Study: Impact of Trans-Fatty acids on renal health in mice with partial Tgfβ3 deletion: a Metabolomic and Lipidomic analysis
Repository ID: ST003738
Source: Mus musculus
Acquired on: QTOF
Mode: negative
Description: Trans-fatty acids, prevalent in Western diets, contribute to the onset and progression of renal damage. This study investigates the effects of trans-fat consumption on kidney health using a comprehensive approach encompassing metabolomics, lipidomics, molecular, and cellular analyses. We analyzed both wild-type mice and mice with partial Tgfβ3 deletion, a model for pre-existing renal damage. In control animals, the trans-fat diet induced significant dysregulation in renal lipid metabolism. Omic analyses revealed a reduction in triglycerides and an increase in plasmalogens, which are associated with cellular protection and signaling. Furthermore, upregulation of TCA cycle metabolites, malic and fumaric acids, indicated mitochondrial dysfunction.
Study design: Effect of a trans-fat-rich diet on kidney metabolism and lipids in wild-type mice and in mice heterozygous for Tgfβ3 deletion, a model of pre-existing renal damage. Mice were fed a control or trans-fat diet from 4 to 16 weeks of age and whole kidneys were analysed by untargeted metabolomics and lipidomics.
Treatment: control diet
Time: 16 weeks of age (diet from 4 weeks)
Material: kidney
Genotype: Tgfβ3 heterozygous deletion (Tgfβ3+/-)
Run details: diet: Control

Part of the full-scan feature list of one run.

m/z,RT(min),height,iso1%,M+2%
970.500,15.81,3.0e3,-,-
313.078,15.81,1.9e3,32,-
762.568,15.81,1.8e3,-,-
771.566,15.81,1.2e3,-,-
796.397,15.81,1.0e3,53,-
886.488,15.81,1.0e3,-,-
761.575,15.83,2.7e3,-,-
1031.535,15.83,1.6e3,-,-
1048.442,15.83,1.3e3,-,-
738.528,15.83,1.2e3,-,-
447.064,15.83,9.7e2,-,-
572.431,15.85,9.4e2,-,-
777.474,15.86,1.2e3,-,-
845.563,15.86,1.1e3,-,-
1013.547,15.88,1.0e3,-,-
955.455,15.90,2.5e3,64,-
816.552,15.91,1.7e3,58,-
844.559,15.91,1.6e3,-,-
110.982,15.91,1.3e3,-,-
1047.437,15.91,1.1e3,-,-
704.553,15.91,1.0e3,-,-
900.500,15.95,4.0e3,-,-
990.565,15.95,3.5e3,-,-
636.557,15.95,2.7e3,39,-
910.456,15.95,2.2e3,-,-
1000.516,15.95,1.3e3,-,-
809.607,15.96,1.8e3,-,-
904.568,15.96,1.7e3,-,-
1038.486,15.96,1.1e3,-,-
940.540,15.96,9.9e2,-,-
1035.552,15.96,9.9e2,-,-
788.535,15.98,2.3e3,33,-
240.061,16.00,2.4e3,-,-
901.504,16.00,2.3e3,-,-
1023.440,16.00,1.4e3,65,-
896.601,16.00,1.2e3,56,-
882.554,16.00,1.2e3,-,-
815.597,16.00,1.2e3,-,-
1032.538,16.00,1.1e3,-,-
912.566,16.01,3.7e3,-,-
966.563,16.01,2.6e3,-,-
821.555,16.01,1.5e3,-,-
818.587,16.03,3.5e3,47,-
900.575,16.03,2.4e3,-,-
969.490,16.03,1.0e3,-,-
144.992,16.05,1.0e3,-,-
902.113,16.06,2.0e3,-,-
820.397,16.06,1.7e3,-,-
1058.551,16.06,1.2e3,-,-
941.476,16.06,1.0e3,-,-
718.539,16.08,3.4e3,44,-
801.473,16.08,1.8e3,46,-
984.543,16.08,1.2e3,73,-
852.627,16.08,1.2e3,-,-
810.369,16.08,9.6e2,-,-
991.567,16.10,2.0e3,-,-
930.647,16.10,1.9e3,49,-
968.485,16.10,1.7e3,-,-
904.577,16.10,1.7e3,-,-
775.474,16.10,1.3e3,-,-
1007.539,16.10,1.2e3,-,-
869.565,16.10,1.1e3,85,-
962.471,16.10,1.1e3,-,-
136.984,16.11,4.1e3,-,-
703.544,16.11,1.5e3,-,-
907.576,16.11,1.1e3,-,-
967.562,16.13,1.7e3,-,-
864.586,16.15,2.9e3,33,-
165.939,16.15,1.2e3,-,-
1006.702,16.15,1.0e3,-,-
1032.518,16.15,1.0e3,-,-
105.014,16.16,1.4e3,-,-
178.978,16.18,2.5e3,-,-
895.567,16.18,1.1e3,-,-
762.536,16.20,1.3e3,-,-
130.943,16.20,1.1e3,-,-
1028.055,16.21,3.0e3,110,-
851.567,16.21,1.6e3,-,-
797.533,16.25,2.3e3,-,-
739.496,16.25,1.9e3,45,-
806.426,16.25,1.3e3,-,-
751.474,16.25,1.2e3,-,-
782.426,16.26,4.3e3,-,-
762.369,16.26,2.3e3,49,78
777.474,16.26,1.9e3,44,-
758.419,16.26,1.6e3,-,-
796.398,16.26,1.5e3,56,-
725.479,16.26,1.4e3,-,-
727.475,16.28,4.2e3,45,-
871.603,16.28,3.8e3,-,-
768.447,16.30,1.7e3,-,-
1042.670,16.31,2.4e3,55,-
783.429,16.31,1.9e3,42,-
939.597,16.31,1.3e3,-,-
164.895,16.31,9.7e2,-,-
1152.761,16.33,1.8e3,55,-
225.007,16.33,1.4e3,-,-
826.640,16.35,2.1e3,71,-
872.613,16.35,2.0e3,-,-
730.573,16.35,9.7e2,-,-
176.950,16.35,9.4e2,-,-
1032.718,16.36,1.1e3,72,-
904.505,16.38,1.9e3,-,-
888.673,16.38,1.4e3,69,-
987.458,16.38,1.3e3,-,-
1056.448,16.38,1.1e3,-,-
943.566,16.38,9.9e2,-,-
978.507,16.40,2.7e3,64,33
756.554,16.40,1.6e3,-,-
926.574,16.40,1.4e3,-,-
928.525,16.40,1.0e3,-,-
920.472,16.41,3.9e3,50,-
919.468,16.41,2.8e3,-,-
859.593,16.41,1.9e3,-,-
972.493,16.41,1.4e3,71,-
874.471,16.41,1.1e3,-,-
860.541,16.43,2.9e3,62,-
988.461,16.43,1.8e3,-,-
922.482,16.43,1.2e3,-,-
942.563,16.45,1.4e3,-,-
1046.495,16.45,1.2e3,-,-
90.998,16.45,1.0e3,-,-
1003.712,16.45,9.6e2,-,-
874.579,16.46,4.1e3,44,-
890.589,16.46,1.9e3,52,-
905.500,16.46,1.6e3,47,-
849.546,16.46,1.0e3,-,-
1002.710,16.50,1.6e3,-,-
1178.781,16.50,1.1e3,-,-
848.537,16.51,1.9e3,-,-
904.112,16.51,1.2e3,-,-
912.523,16.53,1.2e3,-,-
914.652,16.53,1.0e3,-,-
936.531,16.53,9.9e2,-,-
924.588,16.55,2.8e3,-,-
965.468,16.55,1.2e3,-,-
913.578,16.56,2.8e3,63,-
747.562,16.56,1.6e3,-,-
1032.449,16.56,1.2e3,75,-
992.572,16.56,9.8e2,-,-
895.468,16.58,3.8e3,-,-
852.656,16.58,2.5e3,-,-
896.473,16.60,3.9e3,53,35
954.506,16.60,2.8e3,59,43
880.511,16.60,2.3e3,83,31
963.459,16.60,1.6e3,-,-
1014.572,16.60,1.3e3,-,-
964.462,16.61,2.2e3,-,-
948.495,16.61,1.7e3,68,-
925.594,16.61,1.6e3,-,-
1016.484,16.61,1.1e3,-,-
927.501,16.61,1.0e3,-,-
932.515,16.63,1.3e3,-,-
949.592,16.63,1.2e3,-,-
999.504,16.63,1.1e3,-,-
904.567,16.63,1.1e3,-,-
850.471,16.63,1.0e3,-,-
1001.508,16.63,1.0e3,-,-
990.708,16.65,2.4e3,59,-
1022.494,16.65,1.3e3,61,-
892.604,16.65,1.2e3,-,-
948.590,16.70,2.4e3,-,-
729.474,16.70,2.1e3,41,-
728.555,16.71,2.6e3,48,-
789.388,16.71,1.7e3,-,-
738.369,16.71,1.1e3,-,-
253.919,16.73,1.8e3,-,-
751.494,16.73,1.6e3,48,-
748.398,16.73,1.6e3,52,46
703.475,16.73,1.2e3,-,-
821.549,16.73,1.1e3,-,-
798.646,16.75,2.5e3,55,-
791.386,16.75,1.3e3,-,-
781.495,16.75,1.1e3,-,-
758.425,16.75,1.0e3,-,-
130.944,16.75,9.4e2,-,-
788.385,16.76,3.4e3,-,-
800.556,16.78,2.0e3,54,-
765.512,16.78,1.9e3,-,-
717.439,16.78,1.2e3,-,-
790.383,16.80,2.7e3,-,-
872.681,16.80,1.8e3,78,-
772.525,16.80,1.0e3,-,-
156.997,16.80,9.8e2,-,-
785.438,16.80,9.4e2,-,-
786.431,16.81,9.8e2,-,-
1016.724,16.83,2.7e3,-,-
868.607,16.83,2.6e3,54,-
986.713,16.83,2.2e3,61,-
794.464,16.83,2.1e3,55,-
754.561,16.83,1.5e3,-,-
1168.792,16.83,1.2e3,87,-
176.950,16.83,1.1e3,-,-
1100.707,16.83,1.1e3,-,-
844.606,16.85,2.7e3,-,-
90.905,16.86,1.2e3,-,-
876.676,16.88,3.6e3,63,-
117.930,16.88,1.1e3,-,-
944.666,16.88,1.0e3,-,-
814.549,16.90,1.5e3,-,-
706.563,16.90,1.0e3,-,-
217.861,16.91,1.0e3,-,-
628.543,16.91,1.0e3,-,-
968.579,16.93,2.5e3,-,-
655.563,16.93,9.4e2,-,-
737.491,16.95,1.8e3,56,-
858.526,16.95,1.3e3,-,-
932.598,16.96,1.9e3,-,-
1178.778,16.96,1.2e3,68,-
755.076,16.96,1.1e3,67,-
963.143,16.96,9.9e2,92,-
1036.566,16.98,1.3e3,-,-
231.989,16.98,1.0e3,-,-
1010.552,16.98,1.0e3,-,-
845.646,16.98,9.5e2,-,-
974.565,17.00,1.2e3,-,-
822.578,17.00,1.1e3,73,-
824.547,17.01,2.2e3,50,-
965.618,17.01,1.8e3,-,-
969.583,17.01,1.6e3,-,-
903.113,17.01,1.5e3,-,-
979.129,17.01,1.4e3,61,-
769.621,17.01,1.3e3,-,-
180.974,17.03,4.3e3,-,-
771.572,17.03,2.3e3,74,-
754.076,17.03,1.6e3,-,-
967.101,17.03,1.5e3,-,-
1009.554,17.03,1.1e3,-,-
830.093,17.03,1.0e3,-,-
1037.574,17.03,9.7e2,-,-
199.900,17.05,1.7e3,-,-
816.611,17.05,1.6e3,-,-
1024.659,17.06,1.8e3,52,-
966.613,17.06,1.3e3,-,-
930.588,17.06,1.2e3,-,-
975.572,17.06,9.6e2,-,-
224.965,17.08,1.7e3,-,-
703.546,17.08,1.6e3,-,-
914.581,17.08,1.4e3,56,-
310.964,17.08,1.3e3,-,-
933.601,17.08,1.1e3,-,-
181.926,17.08,9.8e2,-,-
840.609,17.10,3.4e3,59,-
976.131,17.10,3.3e3,83,73
134.988,17.10,2.4e3,-,-
606.038,17.10,1.9e3,-,-
459.003,17.10,1.3e3,-,-
607.039,17.10,1.2e3,-,-
1022.178,17.10,1.2e3,-,-
898.632,17.11,3.2e3,30,-
680.057,17.11,1.9e3,-,-
828.094,17.11,1.6e3,-,-
163.924,17.11,1.5e3,-,-
1036.157,17.11,1.5e3,-,-
968.101,17.11,1.4e3,73,-
270.972,17.13,1.5e3,-,-
1038.154,17.13,1.2e3,58,-
339.988,17.13,1.1e3,-,-
962.142,17.13,9.5e2,-,-
702.544,17.15,3.5e3,-,-
1198.804,17.15,2.0e3,65,-
90.998,17.15,1.1e3,-,-
225.006,17.15,1.1e3,-,-
299.029,17.15,9.8e2,-,-
917.656,17.15,9.7e2,-,-
790.549,17.18,3.7e3,25,-
1084.711,17.21,3.5e3,64,-
1000.582,17.21,1.2e3,-,-
819.632,17.21,1.2e3,-,-
1006.697,17.21,1.2e3,70,-
970.718,17.23,1.5e3,67,-
704.556,17.23,9.6e2,-,-
850.672,17.25,3.7e3,30,-
741.510,17.25,1.5e3,-,-
896.643,17.25,1.2e3,-,-
727.494,17.25,1.1e3,-,-
729.490,17.26,3.6e3,44,-
764.385,17.26,3.4e3,44,74
878.513,17.26,1.5e3,-,-
527.447,17.26,1.4e3,-,-
1069.635,17.26,1.3e3,75,-
1001.586,17.26,1.2e3,-,-
158.893,17.26,1.1e3,-,-
57.951,17.26,9.5e2,-,-
784.443,17.28,3.0e3,57,-
760.433,17.28,1.8e3,43,43
176.951,17.28,1.1e3,-,-
860.679,17.30,1.4e3,51,-
847.652,17.31,2.7e3,-,-
770.465,17.31,1.5e3,53,-
685.562,17.31,1.5e3,56,-
845.623,17.31,1.3e3,-,-
846.637,17.33,9.4e2,-,-
924.649,17.36,4.0e3,-,-
991.633,17.36,2.3e3,53,-
1337.867,17.36,1.6e3,77,-
795.634,17.36,1.2e3,69,-
166.994,17.36,1.0e3,-,-
110.978,17.38,1.6e3,-,-
818.645,17.40,2.6e3,-,-
1037.158,17.40,1.2e3,-,-
1026.129,17.40,1.0e3,-,-
1059.619,17.41,9.9e2,-,-
524.972,17.41,9.7e2,-,-
97.932,17.41,9.6e2,-,-
256.934,17.43,1.0e3,-,-
790.550,17.45,3.8e3,-,-
854.671,17.46,4.0e3,-,-
533.022,17.46,1.2e3,-,-
870.664,17.46,9.9e2,-,-
255.010,17.46,9.6e2,-,-
907.624,17.50,1.4e3,-,-
829.095,17.50,1.2e3,-,-
860.541,17.50,1.1e3,-,-
460.001,17.50,9.6e2,-,-
960.604,17.51,3.1e3,53,30
812.661,17.51,1.3e3,-,-
381.232,17.51,1.0e3,-,-
1036.748,17.51,9.9e2,-,-
384.983,17.53,4.1e3,-,-
839.566,17.53,3.5e3,-,-
328.956,17.53,1.4e3,-,-
681.057,17.53,1.2e3,68,-
373.954,17.55,2.7e3,-,-
732.575,17.55,2.3e3,45,-
355.029,17.55,2.0e3,-,-
61.989,17.55,1.2e3,-,-
1054.147,17.55,1.0e3,-,-
753.476,17.56,3.8e3,49,-
681.578,17.56,3.2e3,-,-
748.524,17.56,2.5e3,-,-
746.526,17.56,2.3e3,-,-
618.583,17.56,1.8e3,-,-
796.560,17.56,1.5e3,58,-
1043.120,17.56,1.2e3,83,-
654.560,17.58,3.6e3,53,43
1041.124,17.58,1.5e3,-,-
140.900,17.58,1.1e3,-,-
329.029,17.58,1.0e3,-,-
1028.123,17.58,9.7e2,-,-
1050.150,17.60,3.1e3,-,-
375.951,17.60,1.6e3,-,-
447.977,17.60,1.3e3,-,-
840.565,17.60,1.1e3,-,-
596.008,17.60,1.1e3,-,-
166.866,17.60,1.0e3,-,-
943.669,17.60,9.8e2,-,-
1053.149,17.61,1.5e3,-,-
820.594,17.61,1.2e3,72,-
898.614,17.61,1.0e3,-,-
1042.121,17.63,1.5e3,-,-
374.956,17.63,1.0e3,-,-
684.614,17.65,4.0e3,50,-
958.680,17.65,1.5e3,-,-
838.401,17.66,2.5e3,57,67
844.479,17.66,1.5e3,-,-
117.931,17.66,1.1e3,-,-
848.430,17.68,3.3e3,59,51
829.504,17.68,2.7e3,49,-
858.459,17.68,2.6e3,56,-
803.506,17.68,2.1e3,43,-
713.538,17.68,1.7e3,-,-
1035.737,17.68,1.3e3,-,-
703.507,17.68,1.0e3,-,-
950.605,17.68,1.0e3,-,-
1051.151,17.70,2.7e3,93,-
730.570,17.70,1.7e3,-,-
294.182,17.70,1.0e3,-,-
859.627,17.71,4.2e3,-,-
737.592,17.73,1.2e3,-,-
652.588,17.73,1.1e3,-,-
768.541,17.73,1.1e3,-,-
252.997,17.73,9.6e2,-,-
755.505,17.75,3.1e3,47,-
204.983,17.75,1.7e3,-,-
846.559,17.75,1.5e3,53,-
110.977,17.75,1.5e3,-,-
786.446,17.75,1.4e3,-,-
926.605,17.75,1.2e3,-,-
790.401,17.76,3.7e3,49,76
1180.791,17.76,2.2e3,71,-
758.591,17.80,2.9e3,54,-
796.478,17.80,1.5e3,56,-
68.996,17.80,1.1e3,-,-
858.517,17.80,9.5e2,-,-
816.400,17.81,3.2e3,-,-
791.528,17.83,3.7e3,39,-
772.541,17.83,3.5e3,57,-
956.610,17.83,2.6e3,64,33
682.578,17.83,2.4e3,43,-
644.598,17.83,1.9e3,53,-
753.506,17.83,1.6e3,45,-
373.045,17.83,1.1e3,-,-
857.509,17.83,9.6e2,-,-
790.533,17.85,4.2e3,-,-
689.535,17.85,2.6e3,-,-
679.507,17.85,2.1e3,50,47
743.455,17.85,1.7e3,60,-
922.659,17.85,1.6e3,-,-
777.511,17.85,1.6e3,55,-
